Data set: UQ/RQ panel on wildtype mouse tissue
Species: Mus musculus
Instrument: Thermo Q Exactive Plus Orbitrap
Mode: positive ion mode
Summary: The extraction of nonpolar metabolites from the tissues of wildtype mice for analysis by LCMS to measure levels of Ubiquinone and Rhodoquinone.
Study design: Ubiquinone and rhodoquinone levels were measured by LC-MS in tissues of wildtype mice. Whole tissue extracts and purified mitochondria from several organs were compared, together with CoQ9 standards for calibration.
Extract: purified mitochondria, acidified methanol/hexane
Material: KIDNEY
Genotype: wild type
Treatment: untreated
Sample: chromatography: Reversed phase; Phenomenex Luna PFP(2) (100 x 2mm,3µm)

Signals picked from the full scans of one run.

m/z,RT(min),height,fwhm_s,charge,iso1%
684.204,0.74,5.1e4,19,-,-
672.495,0.74,3.9e4,2,1,58
844.532,0.74,3.9e4,10,-,-
824.547,0.75,9.8e4,4,1,52
850.560,0.75,9.4e4,6,-,-
833.438,0.75,8.9e4,5,-,-
872.556,0.75,7.1e4,5,1,73
826.565,0.75,6.4e4,3,-,-
857.582,0.76,9.3e4,5,-,-
801.699,0.76,5.7e4,2,-,-
851.564,0.76,4.1e4,6,-,-
858.530,0.77,7.1e4,7,-,-
701.409,0.77,6.7e4,5,-,-
606.298,0.77,5.0e4,2,1,29
790.567,0.81,1.2e5,8,-,-
839.539,0.81,6.6e4,2,-,-
791.553,0.81,6.5e4,8,-,-
907.591,0.82,5.2e4,8,-,-
860.517,0.83,6.0e4,57,-,-
861.541,0.84,4.8e4,3,-,-
797.595,0.84,4.7e4,5,-,-
798.585,0.85,5.9e4,2,-,-
840.558,0.85,9.6e4,110,1,50
601.340,0.86,4.3e4,8,1,41
801.699,0.88,7.0e4,11,-,-
861.543,0.88,5.2e4,6,-,-
858.507,0.88,6.5e4,6,-,-
814.549,0.88,9.3e4,109,-,-
798.607,0.88,7.4e4,23,-,-
789.469,0.89,1.4e5,2,-,-
796.585,0.89,1.6e5,14,1,50
688.585,0.89,5.2e4,2,-,-
619.522,0.89,5.4e4,3,1,36
824.624,0.89,4.9e4,74,-,-
814.679,0.91,1.3e5,12,-,-
708.494,0.91,1.3e5,2,1,50
839.565,0.92,6.4e4,3,-,-
770.568,0.92,6.3e4,144,-,-
773.490,0.93,6.6e4,1,-,-
801.676,0.93,5.9e4,2,-,-
665.462,0.94,8.3e4,5,1,26
600.513,0.95,5.3e4,5,-,-
820.595,0.95,5.3e4,13,-,-
839.539,0.95,7.6e4,3,-,-
620.440,0.96,1.5e5,2,1,44
776.583,0.98,3.8e4,4,-,-
858.507,0.98,6.5e4,31,-,-
861.544,0.98,5.8e4,1,-,-
801.677,0.99,6.4e4,1,-,-
766.537,0.99,6.3e4,26,-,-
848.581,0.99,4.4e4,1,-,-
863.554,0.99,5.9e4,68,-,-
722.503,1.00,6.2e4,5,-,-
733.559,1.00,4.2e4,41,-,-
839.540,1.02,7.7e4,5,-,-
688.519,1.02,6.7e4,3,1,31
801.701,1.02,6.5e4,3,-,-
872.723,1.02,4.9e4,13,-,-
839.565,1.03,6.1e4,1,-,-
861.543,1.04,5.1e4,3,-,-
678.480,1.04,6.8e4,5,1,41
794.578,1.04,4.6e4,18,-,-
600.475,1.05,5.3e4,1,-,-
644.495,1.05,8.0e4,5,-,-
634.455,1.07,6.9e4,6,1,40
891.599,1.08,4.1e4,15,-,-
839.566,1.08,6.7e4,1,-,-
600.467,1.09,7.0e4,1,-,-
801.699,1.11,6.6e4,6,-,-
861.542,1.12,4.9e4,4,-,-
839.564,1.12,6.5e4,2,-,-
747.585,1.14,6.2e4,59,1,40
801.677,1.14,6.1e4,4,-,-
809.605,1.15,1.2e5,5,-,-
658.511,1.16,6.3e4,5,-,-
794.586,1.16,3.9e4,1,-,-
702.537,1.16,3.8e4,7,-,-
861.543,1.17,5.0e4,1,-,-
907.590,1.17,3.9e4,7,-,-
801.699,1.18,6.7e4,1,-,-
957.526,1.18,4.4e4,71,-,-
630.553,1.20,1.8e5,205,-,-
614.484,1.20,9.6e4,3,-,-
820.595,1.20,4.0e4,24,-,-
652.418,1.21,5.7e4,8,-,-
801.676,1.22,6.1e4,1,-,-
861.516,1.22,4.8e4,1,-,-
883.777,1.23,3.9e4,46,-,-
809.605,1.24,1.2e5,4,-,-
791.552,1.25,7.3e4,35,-,-
839.565,1.26,6.2e4,4,-,-
801.700,1.27,6.3e4,3,-,-
809.584,1.27,1.1e5,1,-,-
872.726,1.27,4.7e4,4,-,-
838.558,1.28,1.9e5,1,-,-
804.569,1.28,4.0e4,25,-,-
872.714,1.28,4.7e4,2,-,-
801.677,1.29,5.8e4,1,-,-
864.561,1.29,5.8e4,51,-,-
801.700,1.30,6.5e4,1,-,-
638.110,1.30,5.5e4,3,-,-
639.106,1.30,4.6e4,2,1,39
793.560,1.30,3.9e4,29,-,-
637.109,1.31,9.3e4,3,-,-
632.154,1.31,5.3e4,2,1,59
794.579,1.32,4.3e4,29,-,-
809.606,1.32,1.1e5,3,-,-
798.608,1.32,6.7e4,14,-,-
801.700,1.33,6.3e4,3,-,-
861.543,1.33,5.2e4,7,-,-
839.540,1.34,7.1e4,3,-,-
848.582,1.34,3.8e4,5,-,-
861.515,1.34,5.2e4,1,-,-
801.677,1.36,6.1e4,4,-,-
872.715,1.36,5.0e4,3,-,-
716.552,1.36,3.9e4,7,-,-
809.606,1.38,1.2e5,3,-,-
932.519,1.38,3.9e4,32,-,-
809.584,1.39,1.2e5,1,-,-
861.543,1.40,4.5e4,5,-,-
814.679,1.41,1.5e5,35,-,-
672.532,1.41,4.9e4,7,1,45
913.580,1.42,4.9e4,109,-,-
839.565,1.44,7.0e4,3,-,-
872.721,1.44,5.1e4,6,-,-
881.502,1.44,4.4e4,39,-,-
675.471,1.45,4.0e4,3,1,45
635.476,1.45,4.3e4,4,-,-
839.539,1.46,7.1e4,2,-,-
861.517,1.46,4.7e4,1,-,-
858.531,1.46,6.4e4,2,-,-
801.700,1.47,7.0e4,5,-,-
798.608,1.47,6.3e4,1,-,-
902.585,1.47,3.8e4,10,-,-
809.584,1.48,1.2e5,3,-,-
801.677,1.49,6.4e4,2,-,-
818.598,1.49,4.6e4,56,1,59
793.560,1.50,3.8e4,17,-,-
692.445,1.50,4.2e4,9,-,-
872.725,1.50,4.9e4,5,-,-
861.543,1.51,4.6e4,3,-,-
848.584,1.53,4.1e4,2,1,53
856.591,1.54,7.8e4,7,-,-
848.576,1.54,3.9e4,1,-,-
856.580,1.55,6.5e4,3,-,-
839.539,1.55,7.2e4,1,-,-
820.598,1.55,3.9e4,31,-,-
858.508,1.56,6.2e4,12,-,-
861.515,1.56,4.8e4,2,-,-
907.591,1.56,4.1e4,14,-,-
809.604,1.56,1.2e5,3,-,-
801.699,1.57,7.1e4,1,-,-
883.522,1.57,4.2e4,56,-,-
876.556,1.57,5.0e4,28,-,-
861.544,1.58,4.5e4,3,-,-
815.711,1.58,1.6e5,86,-,-
809.584,1.59,1.1e5,6,-,-
839.539,1.59,6.4e4,2,-,-
872.723,1.60,4.7e4,4,-,-
798.608,1.61,6.6e4,27,-,-
856.593,1.61,6.5e4,2,-,-
857.759,1.61,4.7e4,173,-,-
861.543,1.63,4.7e4,1,-,-
856.579,1.64,6.2e4,5,-,-
864.554,1.65,5.6e4,15,1,51
623.503,1.65,4.6e4,84,-,-
860.496,1.65,5.5e4,1,-,-
828.556,1.66,3.8e4,13,-,-
839.565,1.66,6.3e4,2,-,-
872.717,1.67,4.2e4,1,-,-
858.530,1.67,4.8e4,3,-,-
944.483,1.68,5.1e4,14,-,-
861.542,1.68,4.3e4,4,-,-
844.531,1.69,4.8e4,25,-,-
872.728,1.69,3.9e4,1,-,-
801.699,1.70,5.9e4,3,1,57
877.593,1.70,4.0e4,1,-,-
927.524,1.70,6.0e4,194,1,52
872.714,1.71,4.8e4,1,-,-
814.672,1.71,1.4e5,2,-,-
839.564,1.71,5.8e4,2,-,-
809.604,1.71,9.5e4,2,-,-
925.511,1.72,1.4e5,161,1,56
839.539,1.72,7.2e4,7,-,-
701.409,1.72,4.2e4,19,-,-
872.726,1.73,4.1e4,3,-,-
660.482,1.73,5.6e4,4,-,-
659.477,1.74,1.0e5,3,-,-
638.497,1.74,7.4e4,3,1,25
637.494,1.75,1.6e5,3,-,-
860.522,1.75,5.4e4,27,-,-
814.680,1.76,1.4e5,12,-,-
839.565,1.77,6.2e4,2,-,-
856.591,1.78,7.5e4,6,-,-
858.505,1.78,5.6e4,5,-,-
861.514,1.79,4.6e4,9,-,-
809.603,1.79,1.2e5,7,-,-
872.726,1.81,4.6e4,1,-,-
838.558,1.82,1.8e5,1,-,-
861.542,1.82,4.1e4,4,-,-
872.717,1.83,5.0e4,6,-,-
839.566,1.84,6.6e4,3,-,-
872.714,1.86,5.0e4,1,-,-
863.550,1.86,4.7e4,10,-,-
809.584,1.87,1.1e5,4,-,-
907.590,1.87,3.9e4,3,-,-
747.587,1.87,4.6e4,19,-,-
861.607,1.88,4.8e4,3,-,-
860.618,1.89,8.0e4,5,-,-
839.540,1.90,7.5e4,7,-,-
872.720,1.91,4.8e4,6,-,-
933.539,1.91,4.4e4,113,-,-
801.700,1.91,6.3e4,12,-,-
861.546,1.91,4.7e4,3,-,-
711.129,1.92,3.8e4,4,1,71
856.580,1.92,6.7e4,4,-,-
858.507,1.92,6.1e4,8,-,-
706.174,1.93,4.4e4,4,1,68
863.552,1.94,4.5e4,3,-,-
861.544,1.94,4.6e4,3,-,-
839.565,1.96,6.3e4,5,-,-
631.561,1.96,6.2e4,136,-,-
801.700,1.97,6.7e4,11,-,-
858.506,1.97,5.5e4,2,-,-
861.516,1.99,4.7e4,2,-,-
863.553,2.00,4.6e4,11,-,-
858.532,2.00,5.9e4,3,-,-
838.557,2.03,1.9e5,3,1,33
798.583,2.03,6.3e4,2,-,-
804.559,2.04,5.5e4,5,-,-
699.460,2.05,4.9e4,3,1,53
798.559,2.05,6.6e4,1,-,-
798.583,2.06,6.4e4,1,-,-
630.175,2.08,5.9e4,4,1,58
872.715,2.08,5.4e4,2,-,-
826.560,2.08,4.4e4,7,-,-
708.503,2.08,4.3e4,49,-,-
747.590,2.08,4.2e4,40,-,-
839.564,2.09,6.7e4,4,-,-
635.129,2.09,3.9e4,4,1,65
839.537,2.10,6.6e4,5,-,-
838.558,2.11,1.8e5,2,-,-
858.533,2.11,5.1e4,4,-,-
864.552,2.11,5.5e4,26,-,-
824.618,2.13,4.0e4,2,-,-
878.623,2.13,1.3e5,4,1,49
901.575,2.13,3.9e4,5,-,-
902.576,2.14,4.3e4,2,-,-
820.596,2.15,3.9e4,5,-,-
798.567,2.16,6.3e4,1,-,-
826.565,2.16,3.8e4,1,-,-
647.458,2.16,7.0e4,194,-,-
839.564,2.16,6.5e4,7,-,-
840.566,2.16,6.1e4,1,-,-
883.520,2.17,3.9e4,25,-,-
838.557,2.18,1.8e5,2,-,-
798.557,2.18,8.2e4,2,-,-
902.584,2.18,4.9e4,35,-,-
756.553,2.18,1.4e5,6,1,46
857.584,2.18,1.6e5,5,1,58
815.686,2.18,1.5e5,2,-,-
644.486,2.18,6.8e4,3,-,-
864.545,2.18,5.7e4,4,-,-
851.566,2.18,5.1e4,7,-,-
900.572,2.18,5.0e4,9,-,-
805.555,2.18,4.9e4,7,-,-
614.398,2.18,4.8e4,3,-,-
798.541,2.18,8.6e4,2,-,-
830.571,2.18,5.7e4,6,-,-
626.520,2.18,5.4e4,1,-,-
918.544,2.18,5.4e4,12,-,-
822.607,2.18,3.8e4,3,-,-
814.676,2.19,1.7e5,23,-,-
667.500,2.19,1.3e5,3,-,-
603.453,2.19,6.7e4,3,-,-
794.576,2.19,6.4e4,16,1,61
804.556,2.19,8.5e4,5,-,-
605.453,2.19,6.2e4,3,1,40
828.552,2.19,7.9e4,6,1,59
668.504,2.19,6.4e4,3,1,28
848.576,2.19,5.6e4,3,-,-
820.595,2.20,4.4e4,14,-,-
844.529,2.20,3.9e4,23,-,-
891.594,2.20,4.1e4,75,-,-
822.598,2.20,4.0e4,3,-,-
838.558,2.21,1.8e5,1,-,-
872.720,2.21,5.5e4,3,-,-
838.533,2.21,1.8e5,1,-,-
863.552,2.22,4.2e4,9,-,-
841.561,2.22,3.8e4,2,-,-
864.550,2.23,5.8e4,2,-,-
839.539,2.24,6.2e4,2,-,-
798.585,2.25,6.2e4,2,-,-
856.595,2.26,6.7e4,1,-,-
838.559,2.27,1.7e5,1,-,-
798.586,2.27,5.7e4,3,-,-
814.675,2.28,1.6e5,7,-,-
864.542,2.28,5.6e4,3,-,-
883.523,2.30,4.1e4,8,-,-
801.677,2.30,6.0e4,2,-,-
839.566,2.31,6.1e4,1,-,-
814.651,2.32,1.5e5,2,-,-
872.725,2.33,5.1e4,10,-,-
848.584,2.33,3.8e4,4,-,-
864.555,2.33,5.6e4,57,-,-
861.546,2.33,5.5e4,5,-,-
839.539,2.34,6.5e4,2,-,-
801.699,2.35,6.6e4,12,-,-
860.526,2.36,6.2e4,15,-,-
809.585,2.36,1.2e5,5,-,-
766.536,2.36,4.0e4,52,-,-
809.603,2.37,1.1e5,3,-,-
862.643,2.38,1.2e5,5,1,49
839.539,2.38,6.6e4,1,-,-
860.500,2.39,6.8e4,1,-,-
861.545,2.39,4.7e4,1,-,-
883.524,2.39,4.1e4,16,-,-
860.528,2.41,6.3e4,17,-,-
858.507,2.41,5.7e4,15,-,-
801.677,2.42,6.1e4,2,-,-
902.584,2.42,3.9e4,5,-,-
872.713,2.43,4.7e4,1,-,-
798.587,2.44,5.7e4,2,-,-
791.551,2.44,7.2e4,85,-,-
824.622,2.44,4.2e4,15,-,-
838.536,2.45,1.9e5,4,-,-
801.700,2.45,6.4e4,2,-,-
839.540,2.46,6.8e4,5,-,-
902.574,2.46,4.0e4,1,-,-
848.599,2.47,4.0e4,3,-,-
798.609,2.47,5.7e4,1,-,-
838.558,2.47,1.8e5,2,-,-
872.718,2.48,5.3e4,6,-,-
798.585,2.50,6.0e4,2,-,-
824.622,2.50,4.1e4,6,-,-
861.521,2.50,5.3e4,8,-,-
859.529,2.51,1.3e5,24,-,-
856.592,2.51,6.8e4,1,-,-
858.507,2.52,5.6e4,3,-,-
815.711,2.53,1.6e5,24,-,-
863.552,2.54,4.5e4,11,-,-
858.533,2.54,5.9e4,3,-,-
839.565,2.54,5.8e4,2,-,-
872.727,2.56,4.5e4,3,-,-
839.541,2.58,6.7e4,1,-,-
838.558,2.59,1.8e5,8,-,-
873.723,2.59,3.8e4,18,-,-
814.550,2.60,6.7e4,1,-,-
932.518,2.61,3.8e4,70,-,-
801.700,2.61,6.6e4,10,-,-
944.557,2.61,4.0e4,7,-,-
826.557,2.61,3.9e4,10,-,-
828.550,2.62,1.0e5,5,-,-
824.567,2.62,6.1e4,3,-,-
902.584,2.62,5.0e4,17,-,-
649.450,2.62,4.1e4,4,-,-
680.484,2.62,3.9e4,8,-,-
850.557,2.62,1.3e5,6,-,-
798.536,2.62,1.0e5,2,-,-
820.596,2.62,5.2e4,10,-,-
794.573,2.63,7.1e4,7,-,-
849.563,2.63,4.3e4,3,-,-
848.572,2.63,8.0e4,7,-,-
860.619,2.63,7.2e4,6,-,-
829.558,2.63,5.9e4,6,-,-
876.560,2.63,8.5e4,16,-,-
830.570,2.63,7.4e4,5,1,53
851.563,2.63,6.5e4,6,1,57
804.554,2.63,1.1e5,5,-,-
918.543,2.63,7.6e4,9,-,-
795.577,2.63,4.3e4,7,-,-
878.593,2.63,4.0e4,7,-,-
648.455,2.64,8.8e4,5,-,-
844.529,2.64,5.1e4,20,-,-
900.565,2.64,5.3e4,5,-,-
799.557,2.64,4.4e4,7,-,-
815.686,2.64,1.5e5,3,-,-
799.532,2.64,4.9e4,2,-,-
822.594,2.64,4.5e4,1,-,-
901.584,2.64,4.4e4,3,-,-
756.553,2.64,1.7e5,5,1,48
805.555,2.64,5.3e4,6,-,-
919.539,2.65,4.0e4,10,-,-
913.576,2.65,4.3e4,17,-,-
840.565,2.65,6.8e4,2,-,-
824.567,2.65,6.1e4,1,-,-
877.563,2.66,4.3e4,11,-,-
859.541,2.66,1.2e5,5,-,-
901.581,2.66,3.9e4,1,-,-
840.554,2.68,7.2e4,13,-,-
701.408,2.68,4.9e4,11,-,-
839.540,2.68,6.8e4,2,-,-
801.677,2.68,5.3e4,1,-,-
863.550,2.68,3.8e4,8,-,-
861.545,2.69,4.9e4,8,-,-
839.566,2.70,6.1e4,3,-,-
858.531,2.72,5.6e4,2,-,-
798.586,2.72,5.4e4,2,-,-
801.699,2.72,6.7e4,8,-,-
859.528,2.73,1.2e5,11,-,-
